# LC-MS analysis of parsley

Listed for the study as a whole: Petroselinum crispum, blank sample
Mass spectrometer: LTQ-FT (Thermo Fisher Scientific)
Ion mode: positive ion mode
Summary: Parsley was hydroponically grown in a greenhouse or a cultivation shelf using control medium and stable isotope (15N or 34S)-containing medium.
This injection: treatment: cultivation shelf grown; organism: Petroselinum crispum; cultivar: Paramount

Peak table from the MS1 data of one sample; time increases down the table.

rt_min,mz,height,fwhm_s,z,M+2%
56.55,394.9334,4.7e4,14,-,-
56.55,460.7507,4.2e4,10,-,-
56.55,368.6078,4.1e4,12,-,-
56.55,183.0861,3.7e4,48,-,-
56.59,691.1316,1.2e5,11,-,-
56.59,771.1777,7.7e4,38,-,-
56.59,1105.7880,6.1e4,10,-,-
56.59,614.3520,4.6e4,9,-,-
56.59,578.1188,4.5e4,13,2,-
56.59,1140.2718,4.0e4,34,-,-
56.59,1170.1957,3.9e4,16,-,-
56.59,1143.7350,3.8e4,28,-,-
56.59,614.3631,3.8e4,9,-,-
56.63,857.1890,7.4e4,14,2,-
56.63,1171.2031,6.8e4,26,1,-
56.67,394.9393,3.8e4,10,-,-
56.70,1189.4161,5.1e4,16,1,27
56.70,578.1189,5.0e4,6,-,-
56.70,613.0641,4.4e4,8,1,-
56.70,612.0564,4.1e4,20,-,-
56.76,721.1981,6.7e4,15,1,-
56.89,663.3027,6.3e4,18,1,-
56.95,309.0968,6.4e4,20,1,-
56.99,589.1552,5.2e4,28,1,-
57.02,751.2082,4.8e4,14,1,-
57.02,614.3645,3.8e4,16,-,-
57.09,576.2286,4.0e4,14,1,-
57.26,652.1589,4.9e4,204,-,-
57.40,857.2497,6.3e4,16,1,16
57.40,614.3172,4.0e4,10,-,-
57.57,835.2661,6.0e4,16,1,11
57.61,614.3279,3.9e4,10,-,-
57.64,617.1862,1.1e5,28,1,-
57.70,601.2656,6.1e4,17,1,-
57.70,863.2608,6.0e4,15,1,19
57.70,614.3126,3.9e4,9,-,-
57.70,552.8853,3.6e4,13,-,-
57.76,614.3478,4.2e4,15,-,-
57.76,247.0965,3.6e4,17,1,-
57.79,691.1356,3.8e4,8,-,-
57.83,661.2502,7.3e4,20,1,8
57.86,614.3417,4.5e4,31,-,-
57.93,309.0968,1.4e5,20,1,-
57.93,473.1441,1.1e5,20,1,-
57.93,962.3083,8.6e4,14,1,19
57.93,511.1001,3.9e4,20,1,-
57.96,614.3563,4.7e4,8,-,-
57.96,552.9222,4.4e4,8,-,-
57.96,453.1390,4.2e4,16,1,-
57.96,495.1259,3.7e4,18,1,-
58.03,552.9073,4.1e4,31,-,-
58.12,691.1080,4.0e4,37,-,-
58.12,552.8912,3.8e4,37,-,-
58.15,685.2846,5.1e4,17,1,-
58.15,552.8743,4.0e4,12,-,-
58.15,596.2702,3.8e4,17,1,-
58.18,701.2586,4.0e4,17,1,-
58.21,492.2415,6.9e4,15,1,-
58.24,614.3020,4.8e4,10,-,-
58.24,679.2976,4.3e4,23,1,-
58.31,859.2661,6.9e4,18,1,17
58.31,614.3214,4.4e4,34,-,-
58.34,614.3550,3.9e4,14,-,-
58.45,771.2129,4.6e4,15,1,-
58.59,617.1863,1.4e5,25,1,6
58.59,453.1390,5.6e4,25,1,-
58.59,471.1495,5.1e4,25,-,-
58.62,661.2865,7.3e4,17,1,-
58.62,634.2128,7.2e4,27,-,-
58.62,682.2704,3.6e4,17,1,-
58.69,614.3342,4.0e4,23,-,-
58.73,781.1973,9.3e4,18,1,10
58.76,801.2236,8.4e4,16,1,10
58.93,614.3157,3.8e4,43,-,-
59.06,643.2762,8.1e4,20,1,29
59.09,667.2737,4.0e4,16,1,-
59.09,654.0906,3.9e4,28,1,-
59.13,765.2237,1.0e5,18,1,9
59.13,614.3328,3.9e4,14,-,-
59.16,576.1711,1.3e5,30,1,5
59.23,395.0971,9.8e4,30,1,-
59.26,801.2601,6.5e4,16,1,9
59.33,983.3183,7.0e4,16,1,21
59.61,643.2759,4.7e4,19,1,-
59.64,1117.2824,5.7e4,60,-,-
60.01,614.3245,5.6e4,55,-,-
60.08,661.2871,8.6e4,30,1,-
60.11,667.2744,8.6e4,24,-,-
60.11,699.2119,5.4e4,20,1,-
60.11,614.3103,4.6e4,32,-,-
60.11,522.2237,4.2e4,18,-,-
60.11,691.0995,4.2e4,10,-,-
60.11,552.8807,4.1e4,26,-,-
60.14,683.2481,1.0e5,24,1,8
60.14,1289.5781,1.0e5,12,1,29
60.14,662.3191,6.2e4,16,1,-
60.14,691.1140,4.5e4,32,-,-
60.14,690.3502,3.8e4,18,1,-
60.18,614.3002,4.8e4,16,-,-
60.18,552.8713,4.0e4,22,-,-
